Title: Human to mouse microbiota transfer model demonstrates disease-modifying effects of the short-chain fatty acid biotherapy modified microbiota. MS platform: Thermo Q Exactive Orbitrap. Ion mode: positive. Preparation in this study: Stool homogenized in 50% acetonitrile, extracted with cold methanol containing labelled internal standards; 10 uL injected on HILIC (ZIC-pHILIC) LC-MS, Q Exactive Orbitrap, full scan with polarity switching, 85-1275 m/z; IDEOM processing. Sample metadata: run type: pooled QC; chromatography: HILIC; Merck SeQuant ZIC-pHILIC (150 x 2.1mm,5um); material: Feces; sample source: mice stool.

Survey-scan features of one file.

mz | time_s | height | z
280.1048 | 739 | 2.7e6 | -
404.1656 | 739 | 1.4e6 | -
348.1421 | 739 | 1.2e6 | -
410.1894 | 739 | 1.2e6 | -
207.0980 | 739 | 1.1e6 | -
378.1761 | 739 | 1.1e6 | -
334.1253 | 739 | 1.0e6 | -
362.1430 | 739 | 1.0e6 | -
513.1016 | 739 | 1.8e6 | -
181.0977 | 739 | 1.4e6 | -
281.6351 | 739 | 1.1e6 | -
291.1553 | 741 | 3.7e6 | -
399.1777 | 741 | 3.0e6 | 1
339.1540 | 741 | 2.7e6 | -
257.1133 | 741 | 2.7e6 | -
425.1761 | 741 | 1.9e6 | -
168.0695 | 741 | 1.3e6 | -
316.1519 | 741 | 1.1e6 | -
256.0935 | 742 | 5.6e6 | 1
371.1435 | 742 | 3.1e6 | -
347.0954 | 742 | 2.7e6 | -
288.1907 | 742 | 2.2e6 | -
245.1499 | 742 | 2.1e6 | -
340.1612 | 742 | 2.0e6 | -
247.1407 | 742 | 1.6e6 | -
492.1702 | 742 | 1.4e6 | -
465.2093 | 742 | 1.2e6 | -
346.1620 | 742 | 1.1e6 | -
389.2391 | 742 | 1.0e6 | -
357.1788 | 743 | 5.5e6 | -
360.1651 | 743 | 3.2e6 | -
291.1186 | 743 | 2.5e6 | -
403.1831 | 743 | 2.3e6 | -
402.1503 | 743 | 1.1e6 | -
229.0816 | 743 | 1.1e6 | -
269.1502 | 743 | 1.0e6 | -
190.0716 | 744 | 1.0e6 | -
224.1287 | 745 | 1.7e6 | -
248.1497 | 745 | 1.5e6 | -
220.0821 | 745 | 1.1e6 | -
